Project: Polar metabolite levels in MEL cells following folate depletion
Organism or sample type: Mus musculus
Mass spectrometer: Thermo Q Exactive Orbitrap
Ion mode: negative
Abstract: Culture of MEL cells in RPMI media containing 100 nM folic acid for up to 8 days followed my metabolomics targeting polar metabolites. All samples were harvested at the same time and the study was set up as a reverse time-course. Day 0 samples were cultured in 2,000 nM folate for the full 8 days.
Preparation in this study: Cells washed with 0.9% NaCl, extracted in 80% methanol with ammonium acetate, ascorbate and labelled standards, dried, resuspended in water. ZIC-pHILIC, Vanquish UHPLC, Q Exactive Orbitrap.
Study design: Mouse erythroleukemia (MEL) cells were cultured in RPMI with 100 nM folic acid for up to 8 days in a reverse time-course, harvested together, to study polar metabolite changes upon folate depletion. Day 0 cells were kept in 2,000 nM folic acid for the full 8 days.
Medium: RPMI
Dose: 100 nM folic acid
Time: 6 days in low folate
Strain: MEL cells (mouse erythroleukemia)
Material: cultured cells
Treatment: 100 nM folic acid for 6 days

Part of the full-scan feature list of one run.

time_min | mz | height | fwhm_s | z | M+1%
14.47 | 252.486 | 6.7e4 | 15 | - | -
14.47 | 537.980 | 3.8e4 | 40 | - | -
14.49 | 135.030 | 1.9e5 | 24 | - | -
14.49 | 279.070 | 3.6e4 | 37 | - | -
14.49 | 293.064 | 3.3e4 | 28 | - | -
14.49 | 559.951 | 2.7e4 | 15 | - | -
14.52 | 335.027 | 4.1e4 | 29 | - | -
14.52 | 99.020 | 2.5e4 | 336 | - | -
14.54 | 310.903 | 2.6e4 | 94 | - | -
14.57 | 347.027 | 5.1e4 | 19 | - | -
14.61 | 313.932 | 1.3e5 | 164 | - | -
14.64 | 117.020 | 2.5e5 | 13 | - | -
14.64 | 314.931 | 2.4e4 | 37 | - | -
14.66 | 235.954 | 2.8e5 | 261 | - | -
14.66 | 235.171 | 3.0e4 | 71 | - | -
14.69 | 237.951 | 2.5e4 | 83 | - | -
14.71 | 168.013 | 3.1e4 | 323 | - | -
14.79 | 116.929 | 2.8e5 | 18 | - | -
14.84 | 96.970 | 3.9e5 | 7 | - | -
14.84 | 101.025 | 3.1e5 | 7 | - | -
14.84 | 105.020 | 1.8e5 | 15 | - | -
14.84 | 220.937 | 4.1e4 | 212 | - | -
14.86 | 125.900 | 4.0e4 | 16 | - | -
14.94 | 96.970 | 3.8e5 | 20 | - | -
14.94 | 117.020 | 2.4e5 | 23 | - | -
14.94 | 135.030 | 1.7e5 | 11 | - | -
14.94 | 273.884 | 4.3e4 | 202 | - | -
14.96 | 101.025 | 2.7e5 | 8 | - | -
14.99 | 116.929 | 3.8e5 | 12 | - | -
14.99 | 121.030 | 1.6e5 | 54 | - | -
14.99 | 505.990 | 2.7e4 | 77 | - | -
15.01 | 134.048 | 5.7e4 | 36 | - | -
15.01 | 125.900 | 4.6e4 | 24 | - | -
15.06 | 272.884 | 1.7e5 | 205 | - | -
15.06 | 350.862 | 3.9e4 | 53 | - | -
15.09 | 105.020 | 1.6e5 | 9 | - | -
15.09 | 112.938 | 5.0e4 | 15 | - | -
15.14 | 90.972 | 4.0e5 | 12 | - | -
15.14 | 298.915 | 6.1e4 | 206 | - | -
15.19 | 101.025 | 2.8e5 | 11 | - | -
15.21 | 135.030 | 1.7e5 | 14 | - | -
15.24 | 94.993 | 3.4e5 | 58 | - | -
15.24 | 105.020 | 1.7e5 | 14 | - | -
15.24 | 96.978 | 1.3e5 | 17 | - | -
15.24 | 125.900 | 3.0e4 | 23 | - | -
15.29 | 90.972 | 4.1e5 | 26 | - | -
15.29 | 101.025 | 2.8e5 | 6 | - | -
15.31 | 96.970 | 3.8e5 | 14 | - | -
15.31 | 116.929 | 3.2e5 | 24 | - | -
15.31 | 99.009 | 1.9e5 | 33 | - | -
15.31 | 135.030 | 1.8e5 | 57 | - | -
15.31 | 320.897 | 4.5e4 | 199 | - | -
15.34 | 95.980 | 1.9e5 | 14 | - | -
15.34 | 96.978 | 1.2e5 | 14 | - | -
15.39 | 172.918 | 2.3e4 | 187 | - | -
15.41 | 101.025 | 3.0e5 | 20 | - | -
15.49 | 238.893 | 6.4e4 | 18 | - | -
15.57 | 318.859 | 3.8e4 | 17 | - | -
15.59 | 125.900 | 3.5e4 | 20 | - | -
15.62 | 110.025 | 2.6e5 | 24 | - | -
15.64 | 90.972 | 3.9e5 | 9 | - | -
15.64 | 116.929 | 3.6e5 | 23 | - | -
15.67 | 96.978 | 1.2e5 | 12 | - | -
15.72 | 89.025 | 5.0e5 | 24 | - | -
15.72 | 99.009 | 1.8e5 | 6 | - | -
15.72 | 134.048 | 5.3e4 | 30 | - | -
15.74 | 101.025 | 3.0e5 | 12 | - | -
15.74 | 96.978 | 1.3e5 | 17 | - | -
15.79 | 134.048 | 4.4e4 | 11 | - | -
15.82 | 84.009 | 5.0e5 | 9 | - | -
15.82 | 90.972 | 4.0e5 | 17 | - | -
15.82 | 105.020 | 1.6e5 | 11 | - | -
15.87 | 125.900 | 3.4e4 | 23 | - | -
15.89 | 110.025 | 2.5e5 | 26 | - | -
15.92 | 101.025 | 2.9e5 | 8 | - | -
15.97 | 121.030 | 1.4e5 | 66 | - | -
16.02 | 134.048 | 4.6e4 | 21 | - | -
16.04 | 148.962 | 2.3e4 | 131 | - | -
16.07 | 105.020 | 1.6e5 | 14 | - | -
16.09 | 125.900 | 3.3e4 | 23 | - | -
16.14 | 116.929 | 3.0e5 | 29 | - | -
16.17 | 90.972 | 4.1e5 | 36 | - | -
16.17 | 96.978 | 1.2e5 | 20 | - | -
16.19 | 89.025 | 4.4e5 | 6 | - | -
16.24 | 96.970 | 3.5e5 | 33 | - | -
16.24 | 101.025 | 3.1e5 | 32 | - | -
16.24 | 130.088 | 1.5e5 | 97 | - | -
16.27 | 111.009 | 2.8e5 | 103 | - | -
16.27 | 110.025 | 2.6e5 | 12 | - | -
16.27 | 135.030 | 1.7e5 | 26 | - | -
16.27 | 105.020 | 1.7e5 | 12 | - | -
16.35 | 125.900 | 2.7e4 | 23 | - | -
16.40 | 116.929 | 3.1e5 | 17 | - | -
16.40 | 95.980 | 1.8e5 | 54 | - | -
16.40 | 134.048 | 5.4e4 | 27 | - | -
16.42 | 238.889 | 2.7e4 | 172 | - | -
16.45 | 125.900 | 3.0e4 | 17 | - | -
16.52 | 94.993 | 5.0e5 | 78 | - | -
16.52 | 128.036 | 4.9e5 | 8 | - | -
16.52 | 105.020 | 1.6e5 | 15 | - | -
16.72 | 116.929 | 2.7e5 | 9 | - | -
16.75 | 110.025 | 2.7e5 | 11 | - | -
16.77 | 135.030 | 1.8e5 | 12 | - | -
16.77 | 134.048 | 4.5e4 | 11 | - | -
16.80 | 96.970 | 3.2e5 | 15 | - | -
16.80 | 105.020 | 1.7e5 | 17 | - | -
16.82 | 116.929 | 3.8e5 | 12 | - | -
16.82 | 96.978 | 1.2e5 | 44 | - | -
16.87 | 101.025 | 3.0e5 | 11 | - | -
16.90 | 135.030 | 1.6e5 | 14 | - | -
17.00 | 90.972 | 3.5e5 | 6 | - | -
17.00 | 96.970 | 2.9e5 | 26 | - | -
17.00 | 101.025 | 2.8e5 | 20 | - | -
17.07 | 105.020 | 1.6e5 | 14 | - | -
17.15 | 116.929 | 3.7e5 | 8 | - | -
17.18 | 90.972 | 3.7e5 | 11 | - | -
17.18 | 105.020 | 1.4e5 | 6 | - | -
17.18 | 406.904 | 1.1e5 | 210 | - | -
17.23 | 195.906 | 1.2e5 | 226 | 1 | 11
17.28 | 134.048 | 5.6e4 | 27 | - | -
17.30 | 110.025 | 2.6e5 | 26 | - | -
17.33 | 90.972 | 3.7e5 | 11 | - | -
17.35 | 196.904 | 3.1e4 | 133 | - | -
17.38 | 95.980 | 1.7e5 | 17 | - | -
17.38 | 251.948 | 2.3e4 | 125 | - | -
17.40 | 135.030 | 1.6e5 | 71 | - | -
17.48 | 90.972 | 3.6e5 | 20 | - | -
17.48 | 117.929 | 4.9e4 | 174 | - | -
17.48 | 392.865 | 3.4e4 | 156 | - | -
17.50 | 130.088 | 1.4e5 | 50 | - | -
17.53 | 128.036 | 5.1e5 | 21 | - | -
17.53 | 110.025 | 2.5e5 | 18 | - | -
17.53 | 120.973 | 2.3e5 | 140 | - | -
17.53 | 99.009 | 1.5e5 | 42 | 1 | 5
17.53 | 116.036 | 8.8e4 | 114 | - | -
17.53 | 134.048 | 4.7e4 | 12 | - | -
17.55 | 96.970 | 3.0e5 | 14 | - | -
17.58 | 328.926 | 2.0e5 | 201 | 1 | 16
17.58 | 116.960 | 1.2e5 | 50 | - | -
17.60 | 250.948 | 2.0e5 | 192 | - | -
17.60 | 192.912 | 4.0e4 | 148 | - | -
17.63 | 116.929 | 4.3e5 | 27 | - | -
17.63 | 332.898 | 4.3e4 | 148 | - | -
17.70 | 407.904 | 2.6e4 | 145 | - | -
17.75 | 128.036 | 4.5e5 | 6 | - | -
17.78 | 134.048 | 4.2e4 | 20 | - | -
17.80 | 110.025 | 2.6e5 | 15 | - | -
17.80 | 414.847 | 3.0e4 | 79 | - | -
17.83 | 90.972 | 3.7e5 | 9 | - | -
17.83 | 314.887 | 9.3e4 | 187 | - | -
17.83 | 100.041 | 7.9e4 | 101 | - | -
17.86 | 172.971 | 3.2e5 | 190 | - | -
17.93 | 128.036 | 4.8e5 | 14 | - | -
17.93 | 129.020 | 4.5e5 | 26 | - | -
17.96 | 96.970 | 2.8e5 | 32 | - | -
17.98 | 110.025 | 2.5e5 | 15 | - | -
17.98 | 134.048 | 4.9e4 | 24 | - | -
18.08 | 128.036 | 4.7e5 | 12 | - | -
18.08 | 99.009 | 1.6e5 | 17 | - | -
18.08 | 154.960 | 9.4e4 | 180 | - | -
18.16 | 96.970 | 2.8e5 | 6 | - | -
18.16 | 105.020 | 1.6e5 | 18 | - | -
18.16 | 116.960 | 1.1e5 | 18 | - | -
18.21 | 99.009 | 1.4e5 | 12 | - | -
18.26 | 354.880 | 6.6e4 | 130 | - | -
18.26 | 154.973 | 2.8e4 | 92 | - | -
18.31 | 128.036 | 4.7e5 | 9 | - | -
18.31 | 96.970 | 2.8e5 | 8 | - | -
18.31 | 96.978 | 1.0e5 | 44 | - | -
18.31 | 114.952 | 5.9e4 | 222 | - | -
18.36 | 254.920 | 1.1e5 | 154 | - | -
18.36 | 134.048 | 4.0e4 | 14 | - | -
18.38 | 84.009 | 3.4e5 | 11 | - | -
18.38 | 336.869 | 3.3e4 | 174 | - | -
18.41 | 128.036 | 5.0e5 | 14 | - | -
18.41 | 101.025 | 2.9e5 | 21 | - | -
18.41 | 120.973 | 2.8e5 | 53 | - | -
18.41 | 147.030 | 1.7e5 | 34 | - | -
18.41 | 99.009 | 1.4e5 | 8 | - | -
18.43 | 116.929 | 3.5e5 | 6 | - | -
18.43 | 156.909 | 1.8e5 | 33 | - | -
18.43 | 135.030 | 1.7e5 | 23 | - | -
18.43 | 105.020 | 1.5e5 | 15 | - | -
18.46 | 157.910 | 4.3e4 | 29 | - | -
18.48 | 158.909 | 5.6e4 | 35 | - | -
18.51 | 90.972 | 3.3e5 | 39 | - | -
18.51 | 116.960 | 1.2e5 | 35 | - | -
18.51 | 160.911 | 6.3e4 | 30 | - | -
18.53 | 96.970 | 2.7e5 | 17 | - | -
18.53 | 96.978 | 1.1e5 | 9 | - | -
18.53 | 376.862 | 5.1e4 | 79 | 1 | 21
18.53 | 118.009 | 2.4e4 | 119 | - | -
18.56 | 110.025 | 2.8e5 | 8 | - | -
18.56 | 99.009 | 1.5e5 | 8 | - | -
18.58 | 276.902 | 3.4e4 | 83 | - | -
18.61 | 112.936 | 6.2e4 | 219 | - | -
18.61 | 294.913 | 3.2e4 | 56 | - | -
18.61 | 316.895 | 3.1e4 | 32 | - | -
18.61 | 482.826 | 2.9e4 | 14 | - | -
18.64 | 146.966 | 3.4e5 | 24 | - | -
